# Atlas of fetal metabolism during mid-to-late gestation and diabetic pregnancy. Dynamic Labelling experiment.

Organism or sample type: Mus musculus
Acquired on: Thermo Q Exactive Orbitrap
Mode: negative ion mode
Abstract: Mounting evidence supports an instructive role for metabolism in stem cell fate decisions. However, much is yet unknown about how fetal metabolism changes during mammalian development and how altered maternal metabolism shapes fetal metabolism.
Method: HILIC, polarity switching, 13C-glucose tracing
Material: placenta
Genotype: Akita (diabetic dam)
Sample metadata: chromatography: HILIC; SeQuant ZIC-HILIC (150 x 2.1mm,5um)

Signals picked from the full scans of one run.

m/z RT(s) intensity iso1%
325.5182 598 4.5e4 -
260.8815 598 4.2e4 -
175.9971 598 4.1e4 -
234.9122 598 4.0e4 -
652.0432 598 3.4e4 -
236.9103 598 3.0e4 -
330.8694 598 2.7e4 -
240.8789 598 2.3e4 -
258.8927 598 2.2e4 -
286.0024 598 2.0e4 -
300.8739 598 1.9e4 -
136.9898 598 1.8e4 -
124.9898 598 1.4e4 -
208.9332 601 6.3e4 -
247.0559 601 4.2e4 -
273.0370 601 3.4e4 -
205.0339 601 1.8e4 -
849.2453 601 1.5e4 -
236.9201 605 1.5e4 -
216.9271 605 1.4e4 -
352.0189 605 1.1e4 -
238.9090 605 1.0e4 -
220.8985 605 7.7e3 -
346.0542 608 1.2e5 -
224.9144 608 1.0e5 -
175.0232 608 8.6e4 -
145.0603 608 8.2e4 -
154.0606 608 7.2e4 -
264.9072 608 4.5e4 -
304.8996 608 4.3e4 -
158.9424 608 4.1e4 -
198.9351 608 3.2e4 -
416.8404 608 3.0e4 -
240.8883 608 2.8e4 -
370.8705 608 2.6e4 -
280.8811 608 2.3e4 -
258.9022 608 2.1e4 -
196.9273 608 1.9e4 -
238.9278 608 1.8e4 -
307.1498 608 1.6e4 -
929.2951 608 1.5e4 -
300.8835 608 1.5e4 -
386.8452 608 1.4e4 -
267.9569 608 1.3e4 -
330.8788 608 1.2e4 -
201.9848 608 8.5e3 -
198.9164 608 8.0e3 -
773.1945 611 4.8e4 33
196.0271 611 3.8e4 -
233.9229 611 3.0e4 -
386.0934 611 1.9e4 -
166.0600 611 1.9e4 -
286.0119 611 1.9e4 -
307.9937 611 1.8e4 -
436.8424 611 1.2e4 -
253.9050 611 1.1e4 -
209.0893 611 1.0e4 -
359.8691 611 9.6e3 -
204.9118 615 1.5e5 -
336.0146 615 1.1e5 -
118.0494 615 8.2e4 -
275.0164 615 5.9e4 -
138.9399 615 5.7e4 -
166.0164 615 3.3e4 -
220.8858 615 3.1e4 -
156.9503 615 2.4e4 -
326.8501 615 2.4e4 -
260.8785 615 2.2e4 -
366.8422 615 1.5e4 -
119.0334 615 1.4e4 -
320.8736 615 1.3e4 -
182.9298 615 1.2e4 -
200.9410 615 8.9e3 -
303.0350 618 9.7e4 28
304.5401 618 9.0e4 -
156.9426 618 4.8e4 -
629.0591 618 4.6e4 -
625.1834 618 4.4e4 -
989.3159 618 4.2e4 40
632.0694 618 3.4e4 -
145.0502 618 2.9e4 -
131.0348 618 1.5e4 -
167.0640 618 1.2e4 -
260.1281 618 8.8e3 -
232.9233 622 1.9e5 -
648.0308 622 1.3e5 -
220.5035 622 7.9e4 -
362.0492 622 7.4e4 -
463.9966 622 6.6e4 -
670.0125 622 5.5e4 -
485.9792 622 4.1e4 -
691.9943 622 3.2e4 -
343.0630 622 1.4e4 -
167.9428 622 1.3e4 -
136.9349 622 1.0e4 -
426.8577 622 1.0e4 -
94.0283 622 7.9e3 -
137.0228 622 7.8e3 -
402.9931 625 6.8e4 -
290.9665 625 4.3e4 -
504.9409 625 4.3e4 -
526.9226 625 2.5e4 -
210.9999 625 1.5e4 -
82.0396 625 1.1e4 -
298.8946 625 1.0e4 -
189.0391 625 8.7e3 -
133.0392 625 8.1e3 -
135.0800 625 7.1e3 -
347.9860 629 1.3e4 -
422.8423 629 9.3e3 -
103.0021 629 8.1e3 -
240.8695 632 5.7e4 -
237.8697 632 3.3e4 -
132.9218 632 3.1e4 -
242.8716 632 2.3e4 -
239.8700 632 2.2e4 -
236.8688 632 1.8e4 -
220.9171 632 1.7e4 -
125.0592 632 9.0e3 -
356.3855 636 1.5e5 -
85.0280 636 1.2e5 -
162.8918 636 5.3e4 -
304.0596 636 4.9e4 -
159.8923 636 3.6e4 -
160.8910 636 3.6e4 -
156.8933 636 3.4e4 -
164.8938 636 2.6e4 -
161.8924 636 2.5e4 -
86.0313 636 2.5e4 -
158.8914 636 2.1e4 -
206.9099 636 1.2e4 -
125.0956 636 1.0e4 -
138.0544 636 9.6e3 -
297.2422 636 9.4e3 -
213.0002 639 1.8e5 23
130.0211 639 9.4e4 -
340.9462 639 8.0e4 -
88.0106 639 7.4e4 -
293.9960 639 6.9e4 -
481.9748 639 6.5e4 -
274.9751 639 6.5e4 -
230.9850 639 6.1e4 -
130.9970 639 5.3e4 -
131.0244 639 5.1e4 -
332.9590 639 4.4e4 -
380.9389 639 4.0e4 -
250.9563 639 3.7e4 -
169.0102 639 3.4e4 -
217.0147 639 3.3e4 -
354.9406 639 3.2e4 -
154.9970 639 3.0e4 -
148.9816 639 2.9e4 -
336.8971 639 2.6e4 -
228.9741 639 2.6e4 -
356.9201 639 2.4e4 -
386.0318 639 2.4e4 -
446.9100 639 2.2e4 -
310.9772 639 2.0e4 -
342.9528 639 1.4e4 -
221.0806 639 9.5e3 -
338.0033 639 8.9e3 -
175.0232 643 8.9e4 -
157.0126 643 4.4e4 -
269.2475 643 1.4e4 -
103.0385 643 1.1e4 -
183.1011 643 9.0e3 -
241.0105 646 1.4e4 -
96.9911 646 9.6e3 -
360.9690 649 2.0e5 17
304.0772 649 8.8e4 -
260.8912 649 8.5e4 -
740.1841 649 7.9e4 -
259.0212 649 6.9e4 -
238.9090 649 5.7e4 -
168.9891 649 5.5e4 -
286.0667 649 5.0e4 -
369.5881 649 4.2e4 -
366.9889 649 3.4e4 -
234.8708 649 3.3e4 -
363.9791 649 3.1e4 -
354.8936 649 2.7e4 -
220.8982 649 2.7e4 -
276.8650 649 1.7e4 -
376.9427 649 1.6e4 -
246.0560 649 1.3e4 -
151.0497 649 7.3e3 -
264.9508 653 1.9e5 -
166.9734 653 5.1e4 -
238.8687 653 3.8e4 -
615.0890 653 3.5e4 -
286.9326 653 3.2e4 -
286.9106 653 2.4e4 -
308.9146 653 2.3e4 -
210.9301 653 2.1e4 -
171.9990 653 1.3e4 -
288.9077 653 9.3e3 -
136.0387 653 8.3e3 -
208.9331 656 4.6e4 -
145.0126 656 1.7e4 -
246.8966 656 1.3e4 -
124.0058 660 1.7e5 -
134.8930 660 6.4e4 -
136.8900 660 2.2e4 -
125.0228 660 8.6e3 -
201.1342 663 1.7e5 8
368.9974 663 8.6e4 32
306.0752 663 3.6e4 -
286.8891 663 1.4e4 -
223.1162 663 1.3e4 -
180.9245 663 1.2e4 -
116.0782 663 7.9e3 -
177.0765 663 7.7e3 -
167.9428 667 1.0e4 -
149.0592 667 7.5e3 -
484.0463 670 5.2e4 -
320.8733 670 1.0e4 -
185.9630 670 9.2e3 -
330.8789 674 1.0e4 -
126.0544 674 1.0e4 -
94.0283 674 8.8e3 -
382.8498 674 6.9e3 -
522.8019 677 8.5e3 -
227.1639 677 7.2e3 -
579.0241 681 1.6e5 -
189.1229 681 5.0e4 -
402.9928 681 3.4e4 -
161.0915 681 1.7e4 -
194.8950 681 1.6e4 -
116.9226 681 1.6e4 -
156.9194 681 1.2e4 -
497.0630 684 1.5e5 -
114.9325 684 1.3e5 -
192.9099 684 1.3e5 -
196.9018 684 1.1e5 -
273.8819 684 8.9e4 -
118.9253 684 6.1e4 -
99.9242 684 5.0e4 -
176.8937 684 4.9e4 -
350.8588 684 4.7e4 30
274.8794 684 4.0e4 -
543.9626 684 3.6e4 -
442.0150 684 3.2e4 -
270.8873 684 2.4e4 -
519.0446 684 2.3e4 -
178.9015 684 2.3e4 -
171.0733 684 2.2e4 -
138.9088 684 1.9e4 -
362.0491 684 1.9e4 -
244.8735 684 1.8e4 -
177.9015 684 1.7e4 -
175.0233 684 1.2e4 -
422.8417 684 1.1e4 -
316.8908 684 1.1e4 -
136.9413 688 3.8e4 -
110.9383 688 1.4e4 -
359.8899 688 1.1e4 -
259.0213 691 7.3e4 -
360.9691 691 6.3e4 -
382.9509 691 2.9e4 -
237.0981 691 1.8e4 -
321.8939 691 1.0e4 -
222.9253 691 9.0e3 -
335.8995 694 8.8e3 -
274.9239 698 1.0e4 -
116.9194 698 7.5e3 -
166.9558 701 1.7e4 -
393.9548 701 1.5e4 -
327.9837 701 1.3e4 -
229.9339 701 1.2e4 -
366.8426 701 1.0e4 -
210.0790 701 8.8e3 -
109.9404 701 7.1e3 -
128.0701 705 7.2e4 -
187.1437 705 6.0e4 -
246.9027 705 8.5e3 -
300.9020 705 8.2e3 -
144.9738 708 3.6e4 -
343.8948 708 2.1e4 -
194.8950 708 1.5e4 -
523.9368 708 1.1e4 -
398.8709 708 1.1e4 -
218.9094 708 8.5e3 -
284.8661 708 7.6e3 -
141.0541 708 7.2e3 -
103.0022 708 6.5e3 -
244.9045 711 1.1e5 -
400.8662 711 6.8e4 -
350.8686 711 4.7e4 -
171.9588 711 3.7e4 -
116.9319 711 1.4e4 -
426.8575 711 1.3e4 -
116.9327 711 1.2e4 -
298.8945 711 1.2e4 -
197.9017 711 1.1e4 -
281.9014 711 1.0e4 -
413.9577 711 8.5e3 -
361.0025 711 7.9e3 -
437.8248 711 7.5e3 -
98.9504 711 7.3e3 -
254.9054 711 6.6e3 -
211.1326 711 6.4e3 -
294.9023 715 1.5e5 -
334.8946 715 1.4e5 -
312.9129 715 5.9e4 -
377.9811 715 5.0e4 -
483.9449 715 2.0e4 -
293.8975 715 1.5e4 -
166.0454 715 1.5e4 -
434.8534 715 1.2e4 -
145.9819 715 1.1e4 -
436.8423 715 9.3e3 -
384.8565 715 8.9e3 -
292.1908 715 8.6e3 -
178.0528 715 8.6e3 -
151.0497 715 7.2e3 -
192.1015 715 6.5e3 -
277.9234 718 5.4e4 -
156.9535 718 3.3e4 -
237.9308 718 3.3e4 -
417.9735 718 3.2e4 -
460.8452 718 1.9e4 -
319.8976 718 1.7e4 -
116.9226 718 1.5e4 -
120.9948 718 1.1e4 -
526.8164 718 1.1e4 -
362.8760 718 9.6e3 -
448.8384 718 8.9e3 -
462.8345 718 6.6e3 -
206.9485 722 9.8e4 -
310.8762 722 8.0e4 -
320.8942 722 5.7e4 -
268.9233 722 5.0e4 -
360.8863 722 3.1e4 -
178.9324 722 2.6e4 -
440.8582 722 1.8e4 -
282.9096 722 1.6e4 -
96.9867 722 1.6e4 -
542.7905 722 1.2e4 -
433.9472 722 1.1e4 -
442.8321 722 9.0e3 -
250.0354 722 8.0e3 -
144.0650 722 7.2e3 -
380.8605 725 2.0e4 -
456.8318 725 1.4e4 -
322.8833 725 9.9e3 -
589.9087 725 9.1e3 -
485.1964 728 1.3e5 23
507.1782 728 1.7e4 -
529.1605 728 1.1e4 -
172.9274 728 7.9e3 -
345.1262 732 5.5e4 -
367.1081 732 3.0e4 -
131.0349 732 1.5e4 -
271.2267 732 8.8e3 -
141.0541 732 8.0e3 -
149.0592 732 7.3e3 -
187.1185 735 2.4e4 -
473.0716 735 1.5e4 -
407.1005 735 1.1e4 -
305.2142 735 1.0e4 -
183.1011 735 8.6e3 -
164.0449 735 8.5e3 -
156.1014 735 8.5e3 -
238.8995 735 7.7e3 -
169.1218 735 7.4e3 -
159.1122 738 1.8e5 7
134.8930 738 3.4e4 -
476.8174 738 1.8e4 -
217.0711 738 1.4e4 -
279.9054 738 1.3e4 -
444.8228 738 7.0e3 -
420.8530 742 2.3e4 -
286.8891 742 1.1e4 -
256.9136 742 9.0e3 -
417.1779 742 8.7e3 -
131.0347 745 1.9e4 -
321.0099 745 1.7e4 -
438.8633 745 7.2e3 -
115.0497 745 7.1e3 -
368.8815 748 1.1e4 -
359.8691 748 1.1e4 -
108.0552 748 8.2e3 -
136.8901 752 1.1e4 -
482.8235 752 1.0e4 -
246.0559 755 1.3e4 -
392.8323 755 1.3e4 -
154.0493 755 8.9e3 -
94.0283 755 7.7e3 -
377.8578 755 7.7e3 -
342.0425 758 1.5e5 -
240.0500 758 1.3e5 -
364.0246 758 8.9e4 -
216.0499 758 7.9e4 -
386.0064 758 6.2e4 -
172.0599 758 4.1e4 -
146.0443 758 2.4e4 -
199.0054 758 1.8e4 -
310.9008 758 1.8e4 -
131.0348 758 1.6e4 -
246.8967 758 1.3e4 -
